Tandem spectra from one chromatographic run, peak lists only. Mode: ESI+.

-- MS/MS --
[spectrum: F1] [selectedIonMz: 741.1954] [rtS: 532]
mz|height
167.055|40
225.043|23
239.095|31
281.051|16
299.061|100
300.062|24
344.976|16
359.028|52
360.029|16
415.037|20

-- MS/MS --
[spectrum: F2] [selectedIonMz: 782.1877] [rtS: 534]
mz|height
223.065|10
299.063|15
300.061|9
301.058|11
355.068|13
356.069|17
357.068|16
359.027|9
360.033|10
782.189|100

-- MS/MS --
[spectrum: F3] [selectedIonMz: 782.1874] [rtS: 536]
mz|height
184.073|12
224.067|7
225.071|7
301.060|8
355.069|15
356.065|9
357.066|18
361.028|12
430.090|7
782.190|100

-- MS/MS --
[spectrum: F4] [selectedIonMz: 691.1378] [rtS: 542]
mz|height
223.063|6
224.064|3
225.047|4
299.063|7
300.065|4
301.058|5
355.069|5
356.071|4
357.069|7
691.137|100

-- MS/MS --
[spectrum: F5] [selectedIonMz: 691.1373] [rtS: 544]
mz|height
223.064|7
224.064|3
225.047|4
299.062|8
300.062|6
301.059|6
355.070|5
356.071|5
357.068|7
691.137|100

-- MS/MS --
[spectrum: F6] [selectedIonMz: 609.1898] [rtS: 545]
mz|height
167.056|12
223.063|8
225.041|17
239.094|9
252.951|26
281.051|9
299.063|100
300.062|25
301.061|14
359.029|19

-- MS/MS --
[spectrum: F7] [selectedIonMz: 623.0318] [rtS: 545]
mz|height
331.954|13
393.971|22
413.976|15
415.973|13
455.988|20
475.994|23
477.989|38
540.006|99
558.017|34
623.032|100

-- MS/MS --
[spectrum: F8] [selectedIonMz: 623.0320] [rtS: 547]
mz|height
393.971|20
413.978|13
415.972|11
455.988|18
475.994|19
477.989|35
540.007|94
541.009|12
558.017|32
623.032|100

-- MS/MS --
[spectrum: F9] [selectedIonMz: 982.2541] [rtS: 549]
mz|height
223.063|32
297.082|24
299.063|36
300.060|16
355.069|100
356.070|26
359.025|38
371.098|47
373.081|25
429.089|29

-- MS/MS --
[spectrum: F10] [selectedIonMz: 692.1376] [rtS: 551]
mz|height
189.069|8
223.088|7
225.051|14
289.011|7
299.061|26
300.066|11
301.052|11
302.066|10
692.143|100

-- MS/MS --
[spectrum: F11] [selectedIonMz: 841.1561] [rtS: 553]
mz|height
167.055|21
227.040|8
239.101|10
287.010|9
299.065|8
355.072|12
358.060|7
419.996|10
478.006|11
841.157|100

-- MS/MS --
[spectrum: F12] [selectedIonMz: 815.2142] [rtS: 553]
mz|height
167.055|32
225.043|22
239.095|58
285.009|29
299.061|78
300.062|19
355.070|100
356.070|34
359.028|32
415.037|18

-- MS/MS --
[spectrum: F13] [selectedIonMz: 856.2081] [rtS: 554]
mz|height
299.062|8
301.061|6
355.070|16
356.070|13
357.067|17
358.068|7
359.029|7
360.030|6
361.026|7
856.207|100

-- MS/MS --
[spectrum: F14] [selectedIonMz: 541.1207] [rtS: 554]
mz|height
167.056|3
169.054|1
282.279|1
283.046|1
299.060|3
300.060|3
301.060|6
302.061|2
346.977|1
541.120|100

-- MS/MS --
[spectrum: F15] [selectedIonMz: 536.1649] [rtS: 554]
mz|height
149.045|10
167.055|38
239.095|11
281.052|13
299.062|100
300.062|24
301.060|12
344.976|19
359.028|10
415.037|10

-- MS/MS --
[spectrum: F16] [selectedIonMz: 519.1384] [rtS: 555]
mz|height
149.045|10
167.056|45
225.043|11
239.095|11
281.050|11
283.031|10
299.061|100
300.062|21
301.059|12
344.976|23

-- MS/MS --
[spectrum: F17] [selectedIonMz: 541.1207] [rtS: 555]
mz|height
167.057|4
168.057|2
299.060|5
300.061|4
301.058|7
302.059|3
303.054|2
346.972|3
417.030|1
541.119|100

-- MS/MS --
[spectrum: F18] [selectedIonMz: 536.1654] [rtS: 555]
mz|height
167.056|42
225.043|11
239.095|13
281.051|12
299.061|100
300.063|23
301.060|11
344.976|20
359.028|13
415.036|11

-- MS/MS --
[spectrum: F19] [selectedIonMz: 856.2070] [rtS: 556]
mz|height
299.061|23
300.063|11
301.060|14
355.069|31
356.068|22
357.069|30
358.066|15
360.026|11
361.027|17
856.208|100

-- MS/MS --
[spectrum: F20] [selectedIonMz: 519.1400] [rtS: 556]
mz|height
167.056|38
225.043|21
239.096|13
281.052|10
283.032|12
299.063|100
300.061|17
301.058|9
344.975|23
345.982|9

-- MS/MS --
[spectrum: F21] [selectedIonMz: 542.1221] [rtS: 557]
mz|height
149.046|8
168.057|7
169.050|4
284.286|7
299.057|7
300.062|13
301.060|13
302.056|8
303.064|5
542.121|100

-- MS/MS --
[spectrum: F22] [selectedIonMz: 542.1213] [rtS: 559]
mz|height
105.076|8
167.064|9
250.254|10
256.257|11
282.274|13
283.286|18
300.066|13
302.060|8
347.967|9
542.119|100

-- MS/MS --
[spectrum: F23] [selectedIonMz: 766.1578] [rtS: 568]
mz|height
223.064|16
224.064|12
299.064|18
300.064|14
301.060|18
355.071|13
356.070|14
357.068|22
358.069|10
766.158|100

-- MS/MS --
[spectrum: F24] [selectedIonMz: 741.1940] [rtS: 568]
mz|height
167.057|54
225.043|35
239.096|70
285.009|24
299.062|100
300.063|30
355.070|55
359.028|56
360.027|17
415.036|23

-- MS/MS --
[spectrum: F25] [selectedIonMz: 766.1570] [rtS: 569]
mz|height
223.064|17
225.046|12
299.062|22
300.060|12
301.062|16
355.072|17
356.070|16
357.068|25
358.070|13
766.157|100

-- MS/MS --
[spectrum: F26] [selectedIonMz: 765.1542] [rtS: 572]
mz|height
223.063|12
224.063|7
225.046|9
285.009|9
299.063|16
300.062|15
301.063|13
355.068|11
357.064|11
765.160|100

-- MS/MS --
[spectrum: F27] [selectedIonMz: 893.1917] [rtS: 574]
mz|height
167.054|85
225.040|23
239.094|100
299.062|40
355.070|24
359.028|30
608.988|26
609.988|25
610.982|21
697.061|23

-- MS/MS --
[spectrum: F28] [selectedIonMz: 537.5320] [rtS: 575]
mz|height
175.016|10
280.262|10
281.297|18
282.278|100
283.280|16
284.285|4
299.305|14
300.309|6
309.106|3
365.163|3

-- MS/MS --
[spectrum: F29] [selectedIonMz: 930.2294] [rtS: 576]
mz|height
299.062|23
355.070|50
356.071|42
357.068|48
358.068|19
359.029|22
361.026|20
373.097|22
431.087|19
930.226|100

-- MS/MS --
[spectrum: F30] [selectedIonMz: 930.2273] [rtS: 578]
mz|height
299.064|24
355.070|56
356.071|41
357.068|48
358.069|18
359.028|25
361.027|21
373.098|21
431.086|17
930.227|100

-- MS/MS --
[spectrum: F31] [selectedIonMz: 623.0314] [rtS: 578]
mz|height
393.971|17
413.977|13
415.973|13
455.987|17
475.994|23
477.989|33
540.006|100
541.008|10
558.016|30
623.032|98

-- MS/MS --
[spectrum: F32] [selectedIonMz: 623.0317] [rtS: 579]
mz|height
331.955|10
393.970|20
413.976|12
415.972|14
455.987|17
475.993|20
477.988|39
540.005|94
558.016|32
623.032|100

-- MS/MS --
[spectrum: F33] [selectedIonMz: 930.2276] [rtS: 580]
mz|height
299.060|31
301.062|18
355.070|50
356.073|25
357.069|43
359.030|33
360.030|30
361.028|26
430.088|19
930.231|100

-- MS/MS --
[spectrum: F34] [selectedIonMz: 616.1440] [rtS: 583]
mz|height
167.055|71
169.052|49
239.096|62
240.094|57
241.094|95
286.010|49
287.008|65
301.059|79
357.066|100
358.068|100

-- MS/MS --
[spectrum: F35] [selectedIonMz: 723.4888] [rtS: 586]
mz|height
439.203|16
495.266|95
496.268|30
551.329|100
552.332|34
607.391|78
608.394|31
663.453|40
664.457|17
685.436|55

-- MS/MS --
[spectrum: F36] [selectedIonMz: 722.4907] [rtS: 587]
mz|height
439.201|17
495.265|100
496.271|31
551.329|93
552.332|29
607.390|67
608.397|31
663.452|38
664.458|14
685.437|35

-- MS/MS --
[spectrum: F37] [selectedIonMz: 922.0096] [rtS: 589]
mz|height
167.055|24
239.096|30
299.060|33
355.068|39
359.032|17
415.038|19
418.995|17
429.091|16
489.055|16
922.011|100

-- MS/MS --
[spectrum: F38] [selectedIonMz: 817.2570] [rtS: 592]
mz|height
167.054|71
225.043|39
239.096|76
285.012|28
299.062|65
355.070|100
356.071|31
359.029|49
371.101|22
429.089|24

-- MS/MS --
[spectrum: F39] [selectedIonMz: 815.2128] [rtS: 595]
mz|height
167.056|48
225.044|26
239.094|83
285.008|31
299.062|82
300.062|26
355.069|100
356.070|32
357.068|19
359.028|43

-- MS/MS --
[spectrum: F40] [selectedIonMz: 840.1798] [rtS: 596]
mz|height
223.063|46
299.062|65
300.062|33
301.060|49
355.069|76
356.071|60
357.068|79
358.068|35
373.095|37
840.176|100

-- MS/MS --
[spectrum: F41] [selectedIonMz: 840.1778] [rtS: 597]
mz|height
223.064|26
299.064|33
300.064|25
301.059|29
355.069|46
356.070|39
357.067|58
358.069|19
361.027|17
840.175|100

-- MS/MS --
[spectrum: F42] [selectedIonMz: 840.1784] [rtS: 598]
mz|height
223.066|26
299.063|34
300.065|23
301.062|28
355.071|53
356.071|40
357.068|54
361.027|23
373.098|24
840.177|100

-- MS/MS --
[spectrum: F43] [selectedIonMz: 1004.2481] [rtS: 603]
mz|height
299.062|49
355.070|100
356.070|65
357.068|80
359.028|43
371.101|48
372.101|36
373.098|42
429.089|34
1004.244|88

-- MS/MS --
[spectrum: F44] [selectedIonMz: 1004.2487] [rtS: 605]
mz|height
299.062|41
355.069|90
356.071|59
357.068|67
359.029|36
371.100|40
372.102|34
373.098|38
431.087|31
1004.243|100

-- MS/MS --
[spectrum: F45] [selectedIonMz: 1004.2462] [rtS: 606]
mz|height
299.062|49
355.069|100
356.070|65
357.068|70
359.028|50
360.028|30
361.028|37
371.101|41
431.085|30
1004.244|65

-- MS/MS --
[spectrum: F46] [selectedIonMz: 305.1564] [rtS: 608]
mz|height
189.167|7
192.869|6
209.901|5
212.239|7
231.918|6
252.912|7
253.918|11
270.915|5
272.889|6
305.155|100

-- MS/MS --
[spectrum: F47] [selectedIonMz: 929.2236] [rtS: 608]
mz|height
167.055|18
221.086|6
223.064|6
225.043|6
239.096|25
241.093|8
299.065|10
355.067|6
475.012|7
929.223|100

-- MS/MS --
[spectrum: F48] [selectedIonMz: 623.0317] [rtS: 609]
mz|height
393.970|19
413.977|15
415.973|11
455.989|18
475.993|18
477.990|35
540.007|100
541.010|11
558.017|29
623.032|97

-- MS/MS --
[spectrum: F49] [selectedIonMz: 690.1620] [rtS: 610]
mz|height
167.056|41
239.094|55
357.068|50
359.030|53
360.029|69
361.026|100
362.026|62
431.087|47
432.087|41
690.160|83

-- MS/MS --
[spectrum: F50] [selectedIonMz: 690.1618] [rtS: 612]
mz|height
167.055|41
239.094|70
241.093|52
357.066|61
359.029|52
360.029|62
361.025|100
362.026|69
431.084|41
690.155|46

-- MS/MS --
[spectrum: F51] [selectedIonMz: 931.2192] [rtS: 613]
mz|height
149.045|10
168.067|9
225.040|11
239.093|15
299.061|9
356.070|12
417.039|9
490.054|9
929.228|100
931.221|74

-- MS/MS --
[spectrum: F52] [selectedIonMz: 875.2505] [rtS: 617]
mz|height
167.055|44
225.039|18
239.094|60
299.060|80
300.065|27
355.070|100
356.069|34
357.067|23
359.027|26
429.083|21

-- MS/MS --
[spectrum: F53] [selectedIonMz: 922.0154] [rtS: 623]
mz|height
167.052|7
297.085|8
355.062|10
371.093|11
431.092|9
541.117|7
542.099|5
853.212|6
854.237|14
922.011|100

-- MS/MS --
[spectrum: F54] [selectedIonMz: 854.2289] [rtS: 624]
mz|height
299.062|65
301.062|32
355.069|80
356.070|74
357.069|84
358.066|41
359.032|36
360.029|30
361.023|30
854.226|100

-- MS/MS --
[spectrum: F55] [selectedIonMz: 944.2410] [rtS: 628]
mz|height
237.079|100
238.081|45
239.080|63
355.070|68
356.071|74
357.068|68
359.029|54
361.031|51
373.096|43
944.245|62

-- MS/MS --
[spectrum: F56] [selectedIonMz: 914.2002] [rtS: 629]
mz|height
223.065|49
299.063|70
300.065|43
301.062|61
355.068|100
356.070|73
357.067|92
358.069|42
371.097|40
914.192|81

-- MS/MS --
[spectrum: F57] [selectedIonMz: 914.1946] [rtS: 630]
mz|height
223.064|33
299.063|47
300.062|27
301.060|33
355.070|62
356.069|44
357.069|63
359.028|26
360.029|23
914.197|100

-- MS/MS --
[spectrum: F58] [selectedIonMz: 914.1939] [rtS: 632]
mz|height
299.062|40
301.060|25
355.070|56
356.070|42
357.069|51
358.068|22
359.030|28
361.027|23
373.097|26
914.195|100

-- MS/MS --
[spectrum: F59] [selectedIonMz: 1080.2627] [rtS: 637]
mz|height
299.061|12
355.068|23
356.071|18
357.067|22
358.068|12
371.100|13
373.101|14
1077.262|82
1078.262|100
1080.261|68

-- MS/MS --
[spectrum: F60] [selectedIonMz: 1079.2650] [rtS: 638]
mz|height
299.062|16
355.069|35
356.071|29
357.067|34
371.100|22
372.101|19
373.098|19
431.086|18
1077.262|100
1079.261|100

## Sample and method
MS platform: maXis
Run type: blank
Method: positive ESI, C18, maXis qTOF
Title: BileAcid - AnimalExtracts 88 positive
Keywords: bile acid, animal extract
